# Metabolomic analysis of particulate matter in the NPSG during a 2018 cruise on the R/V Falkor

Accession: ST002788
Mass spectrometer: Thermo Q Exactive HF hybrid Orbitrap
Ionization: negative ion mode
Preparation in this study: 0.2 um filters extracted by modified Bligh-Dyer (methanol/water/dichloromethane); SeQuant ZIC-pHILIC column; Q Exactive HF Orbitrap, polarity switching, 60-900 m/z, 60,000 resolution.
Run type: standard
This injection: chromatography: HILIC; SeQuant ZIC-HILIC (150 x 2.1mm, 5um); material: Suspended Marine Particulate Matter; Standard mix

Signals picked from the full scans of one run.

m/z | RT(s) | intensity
142.050 | 435 | 1.3e5
256.237 | 435 | 1.3e5
139.016 | 435 | 1.1e5
111.044 | 436 | 1.3e5
165.019 | 437 | 1.9e5
100.003 | 437 | 1.3e5
155.071 | 437 | 1.1e5
307.140 | 438 | 2.1e5
560.876 | 438 | 3.0e5
126.997 | 438 | 1.9e5
347.172 | 438 | 1.2e5
61.017 | 439 | 4.1e5
153.039 | 439 | 2.9e5
60.973 | 439 | 1.4e5
60.974 | 440 | 1.8e5
61.010 | 440 | 1.8e5
133.015 | 440 | 1.7e5
160.097 | 440 | 1.4e5
103.998 | 440 | 1.4e5
271.119 | 440 | 1.2e5
190.022 | 441 | 1.6e5
105.045 | 442 | 5.2e5
130.040 | 442 | 5.2e5
144.056 | 442 | 2.7e5
119.024 | 442 | 1.7e5
133.040 | 442 | 1.5e5
146.035 | 442 | 1.4e5
164.082 | 442 | 1.3e5
120.056 | 444 | 6.5e5
131.035 | 444 | 6.0e5
171.067 | 444 | 5.4e5
157.051 | 444 | 4.6e5
147.067 | 444 | 3.2e5
189.077 | 444 | 3.2e5
116.024 | 444 | 2.1e5
191.093 | 444 | 1.8e5
227.287 | 444 | 1.8e5
216.089 | 444 | 1.5e5
89.013 | 444 | 1.5e5
200.094 | 444 | 1.3e5
115.003 | 444 | 1.1e5
146.024 | 445 | 1.2e5
60.947 | 446 | 1.8e5
184.062 | 446 | 1.2e5
198.956 | 446 | 1.1e5
562.875 | 447 | 1.3e5
185.154 | 447 | 1.3e5
82.029 | 448 | 8.9e5
92.024 | 448 | 8.2e5
65.013 | 448 | 8.0e5
68.013 | 448 | 7.9e5
105.045 | 448 | 7.0e5
136.051 | 448 | 6.9e5
148.051 | 448 | 6.7e5
121.051 | 448 | 6.7e5
122.035 | 448 | 6.1e5
65.997 | 448 | 5.5e5
123.055 | 448 | 5.3e5
163.062 | 448 | 5.1e5
133.051 | 448 | 5.0e5
150.066 | 448 | 5.0e5
66.009 | 448 | 4.7e5
124.051 | 448 | 4.3e5
162.067 | 448 | 4.2e5
186.078 | 448 | 4.2e5
138.066 | 448 | 4.1e5
111.055 | 448 | 3.8e5
110.035 | 448 | 3.8e5
95.024 | 448 | 3.5e5
175.061 | 448 | 3.4e5
108.019 | 448 | 3.4e5
173.045 | 448 | 3.4e5
149.046 | 448 | 3.1e5
190.073 | 448 | 2.0e5
134.071 | 448 | 2.0e5
96.056 | 448 | 2.0e5
172.062 | 448 | 2.0e5
164.046 | 448 | 1.6e5
228.089 | 448 | 1.3e5
60.979 | 449 | 1.4e5
114.935 | 450 | 5.8e5
78.918 | 451 | 1.3e5
61.017 | 453 | 4.1e5
106.980 | 453 | 1.2e5
205.071 | 454 | 6.4e5
61.003 | 454 | 2.4e5
80.011 | 454 | 1.6e5
60.975 | 454 | 1.5e5
74.024 | 454 | 1.4e5
146.024 | 454 | 1.2e5
99.019 | 455 | 1.6e5
216.073 | 457 | 1.3e5
76.969 | 458 | 3.5e5
227.289 | 458 | 1.8e5
253.093 | 458 | 1.1e5
93.045 | 459 | 9.7e5
71.013 | 459 | 6.1e5
123.901 | 459 | 2.5e5
75.008 | 462 | 2.1e5
118.040 | 463 | 3.9e5
121.051 | 463 | 3.4e5
60.967 | 463 | 3.2e5
108.019 | 463 | 1.4e5
60.870 | 464 | 5.0e5
60.983 | 464 | 8.9e5
99.008 | 464 | 1.5e5
60.976 | 464 | 1.4e5
105.935 | 466 | 1.7e5
61.027 | 467 | 2.5e5
61.009 | 467 | 1.8e5
562.875 | 467 | 1.7e5
293.176 | 467 | 1.4e5
60.974 | 468 | 1.4e5
82.040 | 469 | 3.6e5
151.025 | 469 | 2.6e5
116.071 | 469 | 1.5e5
61.998 | 470 | 1.6e5
60.957 | 471 | 3.1e5
171.102 | 471 | 1.3e5
92.024 | 472 | 6.2e5
82.029 | 472 | 5.4e5
123.055 | 472 | 5.1e5
121.051 | 472 | 4.9e5
171.067 | 472 | 4.9e5
163.062 | 472 | 4.6e5
157.051 | 472 | 4.6e5
134.035 | 472 | 4.6e5
122.035 | 472 | 3.5e5
114.019 | 472 | 3.0e5
173.082 | 472 | 2.6e5
198.078 | 472 | 2.3e5
187.062 | 472 | 2.3e5
95.024 | 472 | 2.2e5
99.019 | 472 | 2.1e5
202.073 | 472 | 1.6e5
123.019 | 472 | 1.6e5
96.008 | 472 | 1.4e5
289.093 | 472 | 1.3e5
165.077 | 472 | 1.2e5
120.056 | 473 | 6.7e5
131.035 | 473 | 5.8e5
130.040 | 473 | 5.5e5
148.051 | 473 | 5.4e5
118.040 | 473 | 4.3e5
133.051 | 473 | 3.9e5
150.066 | 473 | 3.7e5
162.067 | 473 | 3.5e5
147.067 | 473 | 3.1e5
172.062 | 473 | 3.0e5
111.055 | 473 | 3.0e5
90.009 | 473 | 2.3e5
146.072 | 473 | 2.2e5
160.051 | 473 | 2.2e5
121.040 | 473 | 2.1e5
125.035 | 473 | 2.0e5
93.008 | 473 | 2.0e5
144.056 | 473 | 1.9e5
149.046 | 473 | 1.9e5
210.078 | 473 | 1.7e5
95.979 | 473 | 1.5e5
225.089 | 473 | 1.4e5
146.035 | 473 | 1.3e5
184.062 | 473 | 1.2e5
157.997 | 473 | 1.1e5
60.947 | 473 | 1.6e5
138.066 | 474 | 2.9e5
61.017 | 474 | 2.9e5
134.071 | 474 | 1.8e5
192.972 | 474 | 1.7e5
124.121 | 474 | 1.4e5
60.957 | 475 | 2.4e5
172.976 | 475 | 1.8e5
60.870 | 476 | 5.2e5
146.081 | 477 | 4.3e5
215.074 | 478 | 1.7e5
256.947 | 478 | 1.3e5
82.029 | 479 | 4.0e5
145.051 | 480 | 9.1e5
133.984 | 480 | 4.7e5
157.051 | 480 | 4.1e5
138.066 | 480 | 2.7e5
92.024 | 481 | 6.2e5
68.013 | 481 | 5.9e5
121.051 | 481 | 5.7e5
105.045 | 481 | 5.4e5
134.035 | 481 | 5.0e5
136.051 | 481 | 4.9e5
81.045 | 481 | 4.9e5
65.013 | 481 | 4.8e5
148.051 | 481 | 4.8e5
120.056 | 481 | 4.5e5
65.997 | 481 | 4.5e5
82.040 | 481 | 4.3e5
130.040 | 481 | 4.2e5
171.067 | 481 | 3.8e5
186.078 | 481 | 3.7e5
122.035 | 481 | 3.3e5
124.051 | 481 | 3.2e5
107.024 | 481 | 3.1e5
110.035 | 481 | 3.0e5
